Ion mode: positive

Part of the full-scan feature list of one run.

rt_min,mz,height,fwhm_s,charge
11.88,529.220,2.5e1,7,-
11.89,143.964,2.9e1,9,-
11.90,455.191,4.6e1,4,-
11.91,115.971,2.4e1,13,-
11.92,487.121,1.6e1,6,-
11.94,158.003,2.5e1,13,-
11.94,115.965,1.7e1,5,-
11.94,141.001,1.6e1,5,-
11.96,415.203,4.6e1,12,-
11.96,130.968,1.8e1,8,-
11.97,507.242,3.7e1,5,-
11.97,677.311,2.0e1,7,-
11.97,703.336,1.5e1,4,-
11.97,445.281,3.4e1,2,-
11.98,484.350,2.0e1,5,-
11.99,261.211,4.4e1,11,-
11.99,455.190,4.1e1,3,-
12.00,445.286,3.1e1,4,-
12.00,424.326,2.3e1,5,-
12.01,357.248,6.9e1,11,-
12.01,415.199,3.1e1,5,-
12.01,186.971,1.8e1,4,-
12.02,115.969,2.8e1,6,-
12.02,337.253,2.4e1,4,-
12.02,112.522,1.6e1,19,-
12.02,401.268,5.0e1,10,-
12.03,141.968,4.2e1,5,-
12.03,380.314,2.6e1,5,-
12.03,158.008,2.1e1,3,-
12.03,128.956,1.7e1,3,-
12.04,113.969,3.8e1,22,-
12.04,241.878,1.5e1,3,-
12.06,436.264,4.6e1,4,-
12.08,130.971,1.7e1,8,-
12.08,436.256,4.9e1,6,-
12.08,158.004,2.2e1,3,-
12.08,145.958,1.9e1,5,-
12.09,100.513,4.1e1,30,-
12.09,313.238,2.9e1,3,-
12.09,476.246,2.5e1,6,-
12.10,277.169,8.1e1,6,-
12.11,111.523,3.4e1,24,-
12.11,619.250,1.7e1,4,-
12.11,595.220,1.5e1,6,-
12.12,445.287,2.6e1,4,-
12.13,335.253,8.6e1,3,-
12.13,580.257,2.6e1,9,-
12.13,499.381,1.9e1,4,-
12.13,297.134,2.2e1,4,-
12.13,182.969,2.0e1,4,-
12.14,480.275,7.7e1,6,-
12.15,518.288,5.9e1,12,-
12.15,115.969,1.9e1,4,-
12.16,480.281,8.6e1,5,-
12.16,597.259,3.3e1,13,-
12.16,598.239,2.1e1,8,-
12.16,276.618,1.9e1,4,-
12.22,140.998,2.1e1,2,-
12.22,544.304,1.6e1,5,-
12.23,579.248,5.7e1,3,-
12.23,158.000,2.3e1,5,-
12.23,182.964,2.2e1,6,-
12.23,112.524,1.7e1,6,-
12.24,263.227,1.6e1,7,-
12.24,297.131,1.8e1,6,-
12.25,524.318,5.4e1,6,-
12.25,337.248,2.6e1,3,-
12.25,115.970,2.4e1,12,-
12.26,580.255,2.2e1,5,-
12.28,158.967,4.6e1,6,-
12.28,115.966,2.4e1,5,-
12.30,335.243,7.6e1,17,-
12.30,110.023,3.0e1,46,-
12.32,261.218,1.9e1,6,-
12.32,336.245,1.8e1,12,-
12.34,141.991,2.0e1,5,-
12.35,455.193,1.7e1,6,-
12.36,529.220,1.5e1,4,-
12.37,433.215,2.9e1,7,-
12.37,115.967,2.6e1,4,-
12.37,113.018,2.1e1,11,-
12.39,336.258,2.3e1,5,-
12.40,110.020,2.9e1,7,-
12.41,186.974,2.6e1,6,-
12.44,158.005,2.3e1,7,-
12.48,139.990,5.4e1,49,-
12.49,141.963,3.3e1,4,-
12.50,113.969,3.6e1,16,-
12.50,113.019,2.7e1,3,-
12.52,141.989,2.1e1,4,-
12.52,128.954,1.5e1,8,-
12.54,140.996,2.6e1,5,-
12.55,149.025,3.7e1,4,-
12.56,112.521,3.0e1,22,-
12.56,154.976,1.6e1,3,-
12.57,141.959,2.6e1,6,-
12.59,158.001,1.9e1,8,-
12.62,158.006,1.6e1,3,-
12.62,473.311,1.5e1,4,-
12.63,113.017,2.7e1,10,-
12.65,184.984,4.6e1,22,-
12.65,421.254,2.2e1,4,-
12.68,546.286,5.2e1,4,-
12.68,182.966,3.2e1,6,-
12.70,157.998,2.0e1,5,-
12.70,580.286,1.8e1,3,-
12.70,137.968,1.5e1,7,-
12.71,111.524,4.3e1,32,-
12.71,158.962,3.2e1,7,-
12.71,113.021,2.4e1,7,-
12.72,141.969,4.8e1,5,-
12.72,115.969,3.1e1,48,-
12.73,139.991,6.5e1,27,-
12.73,588.317,3.9e1,5,-
12.73,335.237,3.8e1,5,-
12.74,622.326,3.5e1,4,-
12.76,100.016,1.5e1,36,-
12.78,421.255,2.6e1,8,-
12.79,140.992,3.0e1,5,-
12.79,112.522,1.7e1,6,-
12.79,340.344,3.9e1,15,-
12.80,110.022,3.3e1,25,-
12.80,489.225,1.7e1,4,-
12.82,812.387,1.8e1,6,-
12.84,565.171,3.6e1,7,-
12.84,563.172,2.3e1,5,-
12.85,1017.486,2.0e1,4,-
12.86,141.987,2.7e1,5,-
12.88,113.020,2.6e1,8,-
12.88,112.520,1.9e1,6,-
12.89,473.232,5.5e1,3,-
12.89,263.232,1.6e1,6,-
12.90,139.988,5.9e1,7,-
12.90,184.989,4.0e1,5,-
12.90,562.155,2.1e1,4,-
12.90,565.164,3.7e1,6,-
12.90,182.968,2.6e1,5,-
12.91,158.960,3.0e1,5,-
12.92,143.961,3.9e1,7,-
12.92,140.995,2.7e1,4,-
12.92,839.451,1.9e1,5,-
12.93,223.981,1.6e1,3,-
12.93,567.160,1.6e1,4,-
12.95,812.392,4.1e1,5,-
12.95,532.243,3.0e1,4,-
12.95,241.875,2.1e1,5,-
12.97,110.020,2.5e1,9,-
12.98,546.304,4.4e1,4,-
12.99,813.386,2.5e1,7,-
12.99,551.386,1.7e1,3,-
13.00,466.189,5.4e1,3,-
13.00,693.400,4.9e1,8,-
13.00,158.964,3.0e1,9,-
13.00,271.179,2.3e1,4,-
13.00,464.191,2.1e1,5,-
13.00,113.974,1.9e1,5,-
13.00,563.169,1.6e1,4,-
13.01,659.316,7.6e1,10,1
13.01,143.963,4.0e1,19,-
13.01,223.984,2.6e1,4,-
13.01,182.964,2.4e1,9,-
13.01,532.366,8.3e1,4,-
13.01,340.339,4.2e1,4,-
13.01,271.075,3.3e1,7,-
13.01,113.017,2.5e1,8,-
13.02,926.346,2.3e1,5,-
13.02,145.956,2.3e1,8,-
13.02,128.955,1.6e1,12,-
13.03,112.521,3.1e1,9,-
13.04,140.998,2.8e1,10,-
13.04,588.329,1.7e1,3,-
13.05,466.690,3.0e1,11,-
13.05,243.878,2.3e1,3,-
13.06,712.420,6.9e1,8,-
13.06,875.440,2.6e1,6,-
13.06,113.965,2.5e1,5,-
13.06,464.684,1.6e1,5,-
13.07,110.023,2.8e1,5,-
13.07,975.346,1.7e1,5,-
13.07,464.696,1.6e1,7,-
13.07,749.334,1.5e1,4,-
13.08,545.350,5.9e1,6,-
13.08,812.374,3.8e1,5,-
13.08,339.264,2.2e1,3,-
13.08,743.412,1.6e1,7,-
13.09,117.964,1.6e1,5,-
13.09,639.362,1.5e1,3,-
13.10,466.190,6.1e1,5,-
13.10,141.962,3.3e1,3,-
13.10,901.410,1.8e1,4,-
13.10,898.421,1.7e1,4,-
13.11,747.372,4.2e1,9,-
13.12,113.969,2.1e1,12,-
13.13,353.253,7.3e1,6,-
13.13,354.252,2.3e1,4,-
13.14,141.988,2.5e1,8,-
13.14,546.360,2.1e1,6,-
13.14,466.697,1.8e1,4,-
13.15,926.346,2.0e1,3,-
13.16,139.990,6.3e1,28,-
13.16,261.211,2.0e1,5,-
13.16,269.164,1.7e1,4,-
13.18,339.268,2.7e1,5,-
13.19,142.994,1.8e1,4,-
13.19,223.980,1.7e1,3,-
13.20,493.130,3.4e1,8,-
13.21,269.161,1.9e1,4,-
13.22,591.051,2.8e1,5,-
13.23,263.229,8.0e1,12,-
13.23,870.420,2.7e1,8,-
13.24,245.217,1.7e1,2,-
13.26,141.982,3.0e1,7,-
13.27,869.416,6.7e1,7,-
13.28,184.983,5.7e1,23,-
13.28,245.223,2.4e1,6,-
13.28,493.130,3.3e1,4,-
13.28,591.061,2.3e1,5,-
13.28,145.953,2.0e1,4,-
13.29,101.075,1.8e1,6,-
13.29,488.136,1.7e1,4,-
13.30,100.013,1.6e1,5,-
13.32,143.962,5.4e1,8,-
13.32,112.520,2.9e1,13,-
13.32,515.280,1.6e1,4,-
13.33,140.998,3.0e1,6,-
13.34,338.264,7.0e1,5,-
13.34,113.021,3.0e1,3,-
13.34,353.253,5.4e1,5,-
13.34,491.134,4.3e1,3,-
13.37,313.257,3.1e1,2,-
13.37,973.322,2.2e1,4,-
13.38,917.435,6.8e1,23,-
13.38,918.424,2.9e1,4,1
13.38,749.393,2.1e1,4,-
13.38,300.969,1.5e1,4,-
13.40,918.441,4.4e1,5,-
13.40,947.448,2.8e1,4,-
13.41,304.961,4.7e1,3,-
13.41,186.975,2.3e1,3,-
13.41,975.359,2.1e1,2,-
13.41,713.133,1.6e1,5,-
13.43,509.246,3.9e1,3,-
13.43,145.954,2.1e1,7,-
13.44,449.224,2.2e1,3,-
13.45,184.986,4.6e1,5,-
13.45,491.242,4.6e1,10,-
13.45,967.450,3.9e1,5,-
13.45,158.962,1.8e1,4,-
13.45,467.236,2.7e1,6,-
13.45,580.175,2.4e1,3,-
13.46,918.432,3.5e1,2,-
13.46,243.879,2.1e1,11,-
13.46,939.410,2.1e1,9,-
13.47,540.161,6.6e1,5,-
13.47,988.427,3.5e1,4,-
13.47,543.140,2.0e1,3,-
13.47,540.644,1.6e1,5,-
13.47,691.367,1.6e1,4,-
13.47,847.440,1.5e1,4,-
13.48,512.695,1.5e1,4,-
13.49,973.341,2.5e1,6,-
13.49,449.238,2.5e1,3,-
13.49,339.275,2.3e1,7,-
13.49,1024.361,1.9e1,4,-
13.49,313.890,1.6e1,4,-
13.50,536.147,4.4e1,12,-
13.50,641.062,2.6e1,6,-
13.50,165.989,1.7e1,8,-
13.50,537.147,5.2e1,4,1
13.51,948.449,2.1e1,4,-
13.51,101.075,1.9e1,7,-
13.51,1020.363,1.8e1,3,-
13.51,539.649,1.7e1,9,-
13.51,492.241,1.5e1,9,-
13.52,473.236,3.3e1,5,-
13.52,895.406,2.1e1,6,-
13.52,531.236,2.0e1,5,-
13.52,1122.275,1.5e1,8,-
13.53,540.154,7.3e1,15,-
13.53,529.347,6.1e1,7,-
13.53,1022.371,5.7e1,12,-
13.53,1023.361,4.3e1,8,1
13.53,685.061,2.5e1,13,-
13.53,491.139,2.1e1,4,-
13.53,781.750,1.5e1,4,-
13.54,991.447,2.9e1,3,-
13.54,158.966,2.4e1,8,-
13.54,747.374,2.0e1,12,-
13.55,537.157,6.5e1,8,-
13.55,578.150,5.0e1,13,-
13.55,918.443,3.3e1,8,-
13.55,1503.580,2.3e1,5,-
13.55,709.151,2.1e1,5,-
13.55,975.351,1.6e1,5,-
13.56,947.443,4.3e1,13,-
13.56,948.464,2.7e1,4,-
13.56,617.377,2.2e1,9,-
13.56,1505.614,1.6e1,5,-
13.56,511.193,6.5e1,12,-
13.56,313.246,5.4e1,10,-
13.56,271.084,5.3e1,15,-
13.56,512.192,4.1e1,11,2
13.56,291.595,3.4e1,7,-
13.56,507.227,2.9e1,3,-
13.56,889.464,2.4e1,7,-
13.56,705.305,2.0e1,4,-
13.56,991.476,1.6e1,5,-
13.57,182.963,2.8e1,4,-
13.57,599.373,2.5e1,4,-
13.57,580.171,2.5e1,5,-
13.57,712.160,2.0e1,5,-
13.58,1021.364,8.1e1,5,-
13.58,467.238,3.6e1,4,-
13.58,975.365,2.0e1,3,-
13.58,607.134,1.9e1,7,-
13.58,1123.276,1.8e1,4,-
13.59,484.252,5.4e1,3,-
13.59,781.259,2.1e1,8,-
13.59,223.984,1.8e1,5,-
13.59,530.357,1.8e1,6,-
13.59,539.656,1.8e1,8,-
13.60,711.142,5.1e1,9,-
13.61,511.188,6.1e1,5,2
13.61,263.231,2.7e1,5,-
13.61,540.659,2.3e1,4,-
13.61,110.020,2.0e1,8,-
13.61,304.960,4.5e1,4,-
13.62,507.218,2.6e1,4,-
13.62,509.254,2.5e1,4,-
13.63,467.251,1.8e1,5,-
13.64,484.242,3.5e1,2,-
13.64,291.596,2.4e1,4,-
13.67,271.088,3.0e1,3,-
13.67,418.222,3.3e1,9,-
13.68,143.963,4.5e1,7,-
13.69,141.987,3.6e1,5,-
13.69,263.228,3.5e1,5,-
13.69,435.227,3.1e1,9,-
13.70,277.207,4.4e1,4,-
13.70,571.427,1.6e1,3,-
13.71,333.121,2.4e1,6,-
13.71,113.969,1.7e1,9,-
13.71,110.024,1.7e1,6,-
13.72,243.876,2.6e1,6,-
13.73,336.310,7.3e1,9,-
13.74,457.200,3.5e1,6,-
13.74,101.075,2.0e1,10,-
13.76,742.418,3.6e1,6,-
13.76,145.957,2.4e1,6,-
13.76,376.299,1.9e1,4,-
13.76,223.980,1.7e1,3,-
13.77,545.346,5.6e1,4,-
13.77,563.357,3.2e1,9,-
13.77,748.370,2.4e1,3,1
13.77,546.336,2.3e1,4,-
13.77,245.223,1.7e1,8,-
13.78,165.989,2.0e1,8,-
13.78,525.348,5.4e1,5,-
13.78,493.132,1.7e1,5,-
13.80,747.378,3.7e1,3,-
13.80,742.402,2.2e1,4,-
13.80,600.376,1.7e1,6,-
13.80,635.342,1.6e1,3,-
13.81,182.962,3.5e1,15,-
13.82,243.882,3.3e1,3,-
13.82,599.361,2.1e1,10,-
13.82,142.994,1.9e1,6,-
13.83,263.231,3.0e1,6,-
13.83,158.967,1.9e1,5,-
13.84,143.960,5.2e1,7,-
13.84,113.965,1.6e1,4,-
13.87,141.955,2.0e1,5,-
13.87,110.024,1.7e1,3,-
13.88,186.980,4.1e1,4,-
13.89,145.954,2.8e1,7,-
13.89,140.997,4.2e1,30,-
13.89,115.968,2.9e1,25,-
13.90,418.214,1.9e1,4,-
13.91,243.878,3.9e1,10,-
13.92,113.019,3.5e1,55,-
13.93,182.959,2.4e1,4,-
13.93,284.901,1.9e1,9,-
13.94,491.138,2.1e1,6,-
13.96,143.961,5.7e1,9,-
13.97,616.372,3.0e1,2,-
13.98,245.875,2.2e1,5,-
13.99,600.377,4.8e1,7,-
13.99,142.990,2.2e1,5,-
13.99,241.881,1.7e1,7,-
14.00,599.365,6.9e1,10,-
14.00,617.375,4.9e1,8,-
14.00,100.015,1.7e1,8,-
14.00,101.071,1.6e1,3,-
14.00,615.368,3.7e1,5,-
14.02,100.513,7.1e1,86,-
14.02,145.955,3.0e1,6,-
14.03,457.198,3.1e1,9,-
14.05,143.963,5.3e1,4,-
14.05,243.879,4.2e1,4,-
14.05,485.081,3.4e1,5,-
